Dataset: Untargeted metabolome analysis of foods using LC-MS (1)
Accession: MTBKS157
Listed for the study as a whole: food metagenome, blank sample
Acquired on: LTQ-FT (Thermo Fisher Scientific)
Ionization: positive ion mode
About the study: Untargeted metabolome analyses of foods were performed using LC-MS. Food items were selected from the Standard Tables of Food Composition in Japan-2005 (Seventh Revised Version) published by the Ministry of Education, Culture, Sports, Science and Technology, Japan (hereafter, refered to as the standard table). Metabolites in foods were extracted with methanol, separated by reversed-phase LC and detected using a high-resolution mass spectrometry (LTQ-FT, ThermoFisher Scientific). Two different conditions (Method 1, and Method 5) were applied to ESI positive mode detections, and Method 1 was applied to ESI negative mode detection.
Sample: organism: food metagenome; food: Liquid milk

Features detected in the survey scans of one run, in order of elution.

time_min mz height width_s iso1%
48.56 1052.019 3.3e6 19 -
48.56 1157.221 2.7e6 19 -
48.56 1052.110 2.6e6 19 -
48.56 964.018 2.4e6 19 94
48.56 1445.279 2.4e6 16 230
48.56 963.935 2.3e6 17 114
48.56 1156.420 2.3e6 20 -
48.56 1051.383 2.0e6 19 26
48.56 1157.320 1.9e6 17 -
48.56 1052.292 1.5e6 11 -
48.56 890.403 4.8e5 17 -
48.56 965.520 4.2e5 38 -
48.59 1156.819 7.9e6 17 -
48.59 1156.920 6.1e6 20 -
48.59 1051.837 5.4e6 20 -
48.59 1051.564 4.9e6 19 6
48.59 1051.928 4.0e6 19 -
48.59 1052.203 1.5e6 17 -
48.59 890.248 1.2e6 11 -
48.59 890.171 9.3e5 16 -
48.59 890.094 8.2e5 17 -
48.59 889.786 4.3e5 22 -
48.61 1156.720 6.8e6 20 -
48.61 964.102 2.8e6 20 -
48.61 1284.908 2.6e6 20 -
48.61 964.436 1.6e6 19 -
48.61 1156.319 1.5e6 12 -
48.61 1445.156 9.8e5 17 -
48.61 1284.688 9.1e5 12 -
48.61 889.863 7.1e5 8 -
48.61 1284.577 4.4e5 16 -
48.64 1051.473 3.3e6 19 11
48.64 963.852 1.1e6 17 247
48.64 1157.421 9.9e5 19 -
48.64 1446.643 7.2e5 9 -
48.64 1051.291 7.2e5 20 -
48.64 964.686 5.9e5 16 -
48.64 1286.021 4.6e5 20 -
48.64 965.352 4.2e5 24 -
48.66 890.018 8.5e5 16 -
48.72 965.687 5.1e5 20 -
48.72 1063.586 5.0e5 13 -
48.72 1196.284 4.3e5 13 -
48.74 963.766 5.6e5 8 -
48.74 1196.160 4.3e5 16 -
48.91 1235.026 9.6e5 13 -
48.94 1080.771 1.3e6 13 -
48.94 1080.898 1.2e6 13 -
48.94 1080.522 1.1e6 12 83
48.94 1440.693 8.5e5 15 -
48.94 1234.881 7.9e5 13 -
48.94 1440.353 7.4e5 13 98
48.94 1083.785 6.9e5 28 -
48.94 1441.021 5.9e5 13 -
48.94 1235.312 5.8e5 13 -
48.94 1354.855 5.4e5 24 -
48.94 960.575 5.4e5 13 107
48.94 960.686 5.2e5 12 -
48.94 1080.396 5.0e5 13 55
48.94 1234.595 4.7e5 13 60
48.98 1080.646 1.1e6 13 -
48.98 1235.168 6.4e5 13 -
48.98 1081.148 6.3e5 13 -
48.98 1234.738 6.0e5 13 25
48.98 1083.584 5.6e5 24 12
48.98 1354.229 4.8e5 26 142
48.98 1203.873 4.6e5 21 115
49.01 1354.478 7.3e5 26 -
49.04 1354.605 8.6e5 26 -
49.04 1203.983 5.1e5 24 -
49.07 1083.885 7.4e5 21 -
49.07 1354.354 6.2e5 26 -
49.07 1083.684 6.2e5 24 66
49.07 1204.317 4.9e5 21 -
49.07 1084.085 4.5e5 24 -
50.22 931.514 3.6e6 15 6
50.22 932.017 1.4e6 13 3
50.22 931.016 1.2e6 15 -
50.22 1241.023 8.3e5 13 261
50.25 931.264 3.1e6 15 89
53.47 932.196 1.0e6 18 176
72.17 790.376 6.4e5 17 37
73.11 505.164 1.4e6 19 32
73.14 253.085 6.3e6 23 11
88.18 480.307 6.3e5 29 21
104.95 282.279 4.1e5 9 13
